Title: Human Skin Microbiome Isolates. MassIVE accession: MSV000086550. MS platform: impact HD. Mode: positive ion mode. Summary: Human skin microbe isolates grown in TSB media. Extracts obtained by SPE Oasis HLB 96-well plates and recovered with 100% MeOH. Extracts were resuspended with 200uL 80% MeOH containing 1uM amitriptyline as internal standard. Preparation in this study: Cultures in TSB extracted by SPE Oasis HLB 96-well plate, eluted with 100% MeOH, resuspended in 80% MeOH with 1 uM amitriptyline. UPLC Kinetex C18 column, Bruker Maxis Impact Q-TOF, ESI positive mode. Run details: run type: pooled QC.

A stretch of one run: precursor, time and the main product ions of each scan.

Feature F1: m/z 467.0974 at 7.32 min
	peak(223.046, 3)
	peak(225.025, 7)
	peak(226.023, 4)
	peak(227.022, 3)
	peak(283.032, 3)
	peak(300.050, 4)
	peak(301.046, 3)
	peak(361.019, 5)
	peak(465.234, 2)
	peak(467.096, 100)

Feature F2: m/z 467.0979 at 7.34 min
	peak(225.024, 6)
	peak(226.026, 6)
	peak(300.051, 4)
	peak(465.230, 4)
	peak(467.097, 100)

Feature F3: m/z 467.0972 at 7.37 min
	peak(171.113, 3)
	peak(225.024, 6)
	peak(226.021, 5)
	peak(299.040, 3)
	peak(300.047, 8)
	peak(301.041, 5)
	peak(467.096, 100)

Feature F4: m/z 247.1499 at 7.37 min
	peak(83.024, 7)
	peak(106.053, 2)
	peak(107.029, 7)
	peak(120.050, 11)
	peak(124.057, 100)
	peak(125.061, 7)
	peak(148.061, 28)
	peak(149.066, 4)
	peak(153.040, 2)
	peak(154.047, 8)
	peak(165.089, 8)
	peak(189.092, 3)

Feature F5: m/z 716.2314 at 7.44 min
	peak(73.009, 13)
	peak(149.019, 10)
	peak(167.032, 13)
	peak(223.044, 23)
	peak(225.025, 19)
	peak(237.062, 93)
	peak(238.062, 22)
	peak(281.038, 11)
	peak(284.996, 36)
	peak(299.048, 46)
	peak(300.051, 13)
	peak(341.008, 16)
	peak(355.060, 100)
	peak(356.062, 38)
	peak(357.058, 22)
	peak(359.019, 61)
	peak(360.020, 20)
	peak(361.017, 16)
	peak(371.092, 23)
	peak(372.093, 9)
	peak(429.083, 32)
	peak(430.081, 14)

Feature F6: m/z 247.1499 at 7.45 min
	peak(65.994, 2)
	peak(70.025, 3)
	peak(83.023, 2)
	peak(98.026, 4)
	peak(103.022, 2)
	peak(107.028, 9)
	peak(120.051, 9)
	peak(124.057, 100)
	peak(125.061, 4)
	peak(131.024, 2)
	peak(148.061, 33)
	peak(149.063, 4)
	peak(153.039, 2)
	peak(154.048, 10)
	peak(165.089, 12)
	peak(172.089, 3)
	peak(189.092, 3)

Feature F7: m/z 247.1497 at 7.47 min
	peak(83.024, 5)
	peak(91.020, 2)
	peak(98.026, 2)
	peak(107.029, 5)
	peak(120.049, 7)
	peak(121.054, 2)
	peak(124.057, 100)
	peak(125.059, 5)
	peak(137.042, 2)
	peak(148.061, 27)
	peak(154.049, 6)
	peak(165.089, 14)
	peak(189.086, 3)

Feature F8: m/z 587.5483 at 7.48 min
	peak(558.010, 3)
	peak(586.035, 2)
	peak(587.548, 100)

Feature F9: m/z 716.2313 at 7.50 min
	peak(167.031, 9)
	peak(223.045, 21)
	peak(225.025, 19)
	peak(237.062, 95)
	peak(238.063, 18)
	peak(239.061, 12)
	peak(266.984, 11)
	peak(281.037, 11)
	peak(284.996, 33)
	peak(299.049, 49)
	peak(300.050, 13)
	peak(301.047, 10)
	peak(341.008, 17)
	peak(355.060, 100)
	peak(356.061, 40)
	peak(357.057, 21)
	peak(359.019, 58)
	peak(360.019, 22)
	peak(361.017, 14)
	peak(371.093, 19)
	peak(429.082, 27)
	peak(430.084, 14)

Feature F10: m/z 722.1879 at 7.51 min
	peak(237.062, 96)
	peak(238.063, 70)
	peak(239.060, 50)
	peak(284.995, 28)
	peak(285.997, 23)
	peak(286.993, 36)
	peak(299.048, 40)
	peak(300.049, 37)
	peak(301.048, 46)
	peak(355.059, 46)
	peak(356.061, 61)
	peak(357.058, 99)
	peak(358.060, 69)
	peak(359.018, 33)
	peak(360.019, 38)
	peak(361.017, 56)
	peak(362.016, 36)
	peak(430.085, 19)
	peak(431.081, 29)
	peak(432.081, 28)
	peak(685.437, 29)
	peak(722.188, 100)

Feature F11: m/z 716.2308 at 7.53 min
	peak(167.031, 9)
	peak(223.045, 23)
	peak(225.024, 16)
	peak(237.062, 93)
	peak(238.063, 22)
	peak(239.064, 12)
	peak(281.037, 10)
	peak(284.995, 32)
	peak(299.049, 53)
	peak(300.050, 13)
	peak(341.007, 18)
	peak(355.060, 100)
	peak(356.060, 36)
	peak(357.058, 20)
	peak(359.019, 59)
	peak(360.020, 20)
	peak(361.017, 12)
	peak(371.092, 21)
	peak(372.094, 9)
	peak(429.083, 28)
	peak(430.084, 13)
	peak(431.082, 9)

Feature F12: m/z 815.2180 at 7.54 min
	peak(149.019, 24)
	peak(167.031, 26)
	peak(221.065, 13)
	peak(225.024, 21)
	peak(239.078, 47)
	peak(240.078, 9)
	peak(266.984, 9)
	peak(281.035, 17)
	peak(284.996, 23)
	peak(285.995, 9)
	peak(299.048, 78)
	peak(300.049, 16)
	peak(301.048, 13)
	peak(344.965, 11)
	peak(355.060, 100)
	peak(356.061, 36)
	peak(357.057, 19)
	peak(359.019, 27)
	peak(360.021, 9)
	peak(415.029, 17)
	peak(418.988, 9)
	peak(429.082, 9)

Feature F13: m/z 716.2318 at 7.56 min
	peak(73.009, 8)
	peak(149.019, 8)
	peak(167.031, 11)
	peak(223.046, 21)
	peak(225.025, 15)
	peak(237.061, 90)
	peak(238.064, 20)
	peak(266.984, 10)
	peak(284.995, 29)
	peak(285.997, 10)
	peak(299.048, 37)
	peak(300.048, 11)
	peak(341.008, 16)
	peak(355.060, 100)
	peak(356.060, 38)
	peak(357.058, 19)
	peak(359.019, 61)
	peak(360.018, 22)
	peak(361.017, 10)
	peak(371.090, 14)
	peak(429.083, 30)
	peak(430.083, 12)

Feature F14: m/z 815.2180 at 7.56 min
	peak(73.008, 9)
	peak(147.038, 9)
	peak(149.019, 18)
	peak(167.031, 24)
	peak(221.065, 20)
	peak(225.024, 25)
	peak(239.078, 57)
	peak(240.077, 13)
	peak(281.036, 20)
	peak(284.995, 28)
	peak(299.048, 73)
	peak(300.050, 19)
	peak(301.045, 11)
	peak(341.007, 9)
	peak(344.966, 12)
	peak(355.060, 100)
	peak(356.061, 38)
	peak(357.058, 22)
	peak(359.019, 34)
	peak(360.021, 10)
	peak(415.028, 21)
	peak(418.989, 9)

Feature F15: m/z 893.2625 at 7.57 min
	peak(149.018, 8)
	peak(167.031, 12)
	peak(223.045, 17)
	peak(225.024, 8)
	peak(239.078, 17)
	peak(281.036, 9)
	peak(284.997, 19)
	peak(299.049, 40)
	peak(300.048, 9)
	peak(341.007, 10)
	peak(355.060, 100)
	peak(356.061, 33)
	peak(357.058, 21)
	peak(359.019, 38)
	peak(360.017, 11)
	peak(371.091, 24)
	peak(372.094, 8)
	peak(373.080, 7)
	peak(415.030, 10)
	peak(429.082, 25)
	peak(430.080, 10)
	peak(445.114, 10)

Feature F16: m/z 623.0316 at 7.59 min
	peak(289.930, 6)
	peak(290.915, 5)
	peak(331.943, 9)
	peak(333.939, 4)
	peak(351.949, 7)
	peak(353.947, 5)
	peak(393.962, 21)
	peak(395.960, 4)
	peak(413.970, 17)
	peak(415.966, 14)
	peak(455.983, 18)
	peak(457.977, 7)
	peak(475.989, 21)
	peak(477.985, 39)
	peak(478.985, 6)
	peak(540.004, 99)
	peak(541.008, 10)
	peak(558.014, 35)
	peak(623.031, 100)

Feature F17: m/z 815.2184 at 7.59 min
	peak(73.008, 11)
	peak(147.040, 7)
	peak(149.019, 22)
	peak(167.031, 26)
	peak(221.065, 17)
	peak(225.025, 19)
	peak(239.078, 49)
	peak(240.079, 12)
	peak(281.037, 23)
	peak(284.996, 32)
	peak(285.996, 7)
	peak(299.048, 71)
	peak(300.049, 19)
	peak(301.047, 10)
	peak(344.966, 11)
	peak(355.061, 100)
	peak(356.061, 38)
	peak(357.058, 24)
	peak(359.019, 32)
	peak(360.018, 11)
	peak(415.030, 16)
	peak(418.989, 8)

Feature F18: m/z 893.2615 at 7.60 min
	peak(149.018, 9)
	peak(167.031, 9)
	peak(223.045, 17)
	peak(225.025, 10)
	peak(239.078, 13)
	peak(281.037, 7)
	peak(284.996, 14)
	peak(299.049, 33)
	peak(300.049, 10)
	peak(341.005, 8)
	peak(355.060, 100)
	peak(356.061, 31)
	peak(357.058, 22)
	peak(359.019, 30)
	peak(360.020, 10)
	peak(361.016, 7)
	peak(371.091, 21)
	peak(372.092, 8)
	peak(415.032, 8)
	peak(429.083, 21)
	peak(430.083, 9)
	peak(445.114, 7)

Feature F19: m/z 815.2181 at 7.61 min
	peak(73.009, 7)
	peak(149.018, 21)
	peak(167.031, 22)
	peak(221.065, 18)
	peak(225.024, 19)
	peak(239.077, 43)
	peak(240.079, 9)
	peak(266.983, 7)
	peak(281.036, 20)
	peak(284.995, 28)
	peak(285.996, 7)
	peak(299.049, 66)
	peak(300.050, 20)
	peak(301.047, 9)
	peak(341.009, 7)
	peak(344.967, 9)
	peak(355.060, 100)
	peak(356.061, 37)
	peak(357.058, 20)
	peak(359.019, 26)
	peak(360.019, 10)
	peak(415.029, 18)

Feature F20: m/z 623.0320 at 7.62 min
	peak(125.962, 4)
	peak(269.923, 4)
	peak(289.929, 6)
	peak(290.914, 4)
	peak(291.925, 4)
	peak(331.943, 10)
	peak(351.950, 8)
	peak(353.948, 5)
	peak(373.953, 5)
	peak(393.962, 21)
	peak(413.971, 14)
	peak(415.965, 13)
	peak(455.982, 19)
	peak(457.977, 5)
	peak(475.989, 19)
	peak(477.985, 37)
	peak(478.980, 4)
	peak(540.004, 100)
	peak(541.006, 11)
	peak(558.014, 28)
	peak(623.032, 84)

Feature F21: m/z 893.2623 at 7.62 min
	peak(149.018, 6)
	peak(167.032, 8)
	peak(223.045, 15)
	peak(225.024, 6)
	peak(239.078, 15)
	peak(281.037, 8)
	peak(284.996, 13)
	peak(299.049, 34)
	peak(300.050, 10)
	peak(341.007, 9)
	peak(355.060, 100)
	peak(356.061, 32)
	peak(357.059, 19)
	peak(359.019, 32)
	peak(360.019, 9)
	peak(371.092, 20)
	peak(372.093, 9)
	peak(373.081, 6)
	peak(415.029, 8)
	peak(429.082, 20)
	peak(430.083, 11)
	peak(445.114, 8)

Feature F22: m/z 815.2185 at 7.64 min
	peak(73.009, 11)
	peak(149.018, 20)
	peak(167.031, 20)
	peak(221.065, 18)
	peak(225.024, 22)
	peak(239.077, 44)
	peak(240.079, 9)
	peak(281.036, 16)
	peak(284.996, 26)
	peak(285.997, 8)
	peak(299.048, 61)
	peak(300.049, 17)
	peak(301.047, 10)
	peak(341.007, 7)
	peak(344.966, 7)
	peak(355.060, 100)
	peak(356.060, 35)
	peak(357.058, 19)
	peak(359.019, 26)
	peak(360.020, 7)
	peak(361.015, 8)
	peak(415.029, 16)

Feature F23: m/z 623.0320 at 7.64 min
	peak(125.963, 4)
	peak(269.921, 5)
	peak(287.935, 4)
	peak(289.928, 5)
	peak(290.912, 4)
	peak(331.943, 12)
	peak(351.951, 9)
	peak(353.945, 6)
	peak(373.958, 5)
	peak(393.963, 21)
	peak(395.958, 5)
	peak(413.969, 12)
	peak(415.966, 14)
	peak(455.981, 19)
	peak(457.979, 7)
	peak(475.990, 21)
	peak(477.985, 33)
	peak(478.985, 4)
	peak(540.004, 100)
	peak(541.006, 9)
	peak(558.015, 28)
	peak(623.031, 78)

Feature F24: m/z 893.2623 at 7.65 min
	peak(149.018, 8)
	peak(167.031, 11)
	peak(221.065, 7)
	peak(223.045, 16)
	peak(225.025, 8)
	peak(239.078, 17)
	peak(281.036, 9)
	peak(284.996, 15)
	peak(299.049, 36)
	peak(300.050, 11)
	peak(341.007, 8)
	peak(355.060, 100)
	peak(356.060, 38)
	peak(357.058, 20)
	peak(359.018, 33)
	peak(360.021, 11)
	peak(361.017, 7)
	peak(371.091, 24)
	peak(415.028, 9)
	peak(429.082, 20)
	peak(430.083, 10)
	peak(445.112, 8)

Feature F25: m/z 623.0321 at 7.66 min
	peak(269.923, 5)
	peak(287.932, 6)
	peak(289.929, 8)
	peak(311.936, 5)
	peak(329.948, 5)
	peak(331.943, 10)
	peak(333.938, 4)
	peak(351.950, 9)
	peak(373.955, 5)
	peak(393.964, 23)
	peak(395.960, 4)
	peak(413.971, 16)
	peak(415.966, 11)
	peak(455.982, 19)
	peak(457.979, 6)
	peak(475.989, 22)
	peak(477.986, 34)
	peak(478.985, 4)
	peak(540.003, 100)
	peak(541.008, 8)
	peak(558.015, 30)
	peak(623.031, 75)

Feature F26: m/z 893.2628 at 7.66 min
	peak(149.018, 8)
	peak(167.031, 10)
	peak(223.045, 17)
	peak(225.025, 7)
	peak(239.077, 14)
	peak(281.035, 9)
	peak(284.995, 16)
	peak(299.048, 38)
	peak(300.049, 8)
	peak(341.007, 9)
	peak(355.060, 100)
	peak(356.061, 31)
	peak(357.059, 20)
	peak(359.019, 32)
	peak(360.020, 10)
	peak(371.092, 21)
	peak(372.092, 8)
	peak(373.081, 7)
	peak(415.029, 7)
	peak(429.083, 19)
	peak(430.083, 9)
	peak(445.115, 9)

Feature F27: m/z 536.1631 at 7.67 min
	peak(73.009, 7)
	peak(147.039, 11)
	peak(149.018, 29)
	peak(167.031, 33)
	peak(168.032, 7)
	peak(223.044, 9)
	peak(225.024, 10)
	peak(239.079, 10)
	peak(281.037, 32)
	peak(282.037, 10)
	peak(282.265, 6)
	peak(283.034, 7)
	peak(299.049, 100)
	peak(300.050, 33)
	peak(301.046, 17)
	peak(326.953, 10)
	peak(344.967, 20)
	peak(345.965, 9)
	peak(359.018, 12)
	peak(360.018, 6)
	peak(415.029, 18)
	peak(416.030, 11)

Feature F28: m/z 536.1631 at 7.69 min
	peak(73.009, 6)
	peak(147.039, 10)
	peak(149.018, 27)
	peak(167.031, 27)
	peak(168.032, 5)
	peak(221.065, 5)
	peak(223.045, 5)
	peak(225.024, 7)
	peak(239.077, 10)
	peak(281.037, 27)
	peak(282.037, 10)
	peak(283.020, 5)
	peak(299.049, 100)
	peak(300.050, 27)
	peak(301.047, 14)
	peak(326.955, 6)
	peak(341.007, 5)
	peak(344.966, 19)
	peak(345.966, 6)
	peak(359.017, 11)
	peak(415.030, 18)
	peak(416.029, 8)

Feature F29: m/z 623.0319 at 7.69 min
	peak(125.962, 4)
	peak(269.923, 5)
	peak(289.929, 7)
	peak(291.925, 5)
	peak(329.947, 4)
	peak(331.944, 11)
	peak(333.940, 4)
	peak(351.949, 9)
	peak(353.944, 4)
	peak(393.962, 20)
	peak(413.970, 14)
	peak(415.965, 11)
	peak(455.982, 19)
	peak(457.981, 5)
	peak(475.989, 22)
	peak(477.985, 34)
	peak(540.003, 100)
	peak(541.004, 11)
	peak(558.014, 35)
	peak(623.031, 87)

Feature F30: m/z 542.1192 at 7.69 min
	peak(147.038, 2)
	peak(149.018, 3)
	peak(150.018, 2)
	peak(167.031, 2)
	peak(168.031, 1)
	peak(169.028, 1)
	peak(256.247, 2)
	peak(282.037, 2)
	peak(283.033, 3)
	peak(284.035, 3)
	peak(299.048, 5)
	peak(300.050, 6)
	peak(301.046, 10)
	peak(302.046, 5)
	peak(303.050, 1)
	peak(345.973, 2)
	peak(346.961, 1)
	peak(347.967, 2)
	peak(361.021, 2)
	peak(418.027, 3)
	peak(540.527, 3)
	peak(542.119, 100)
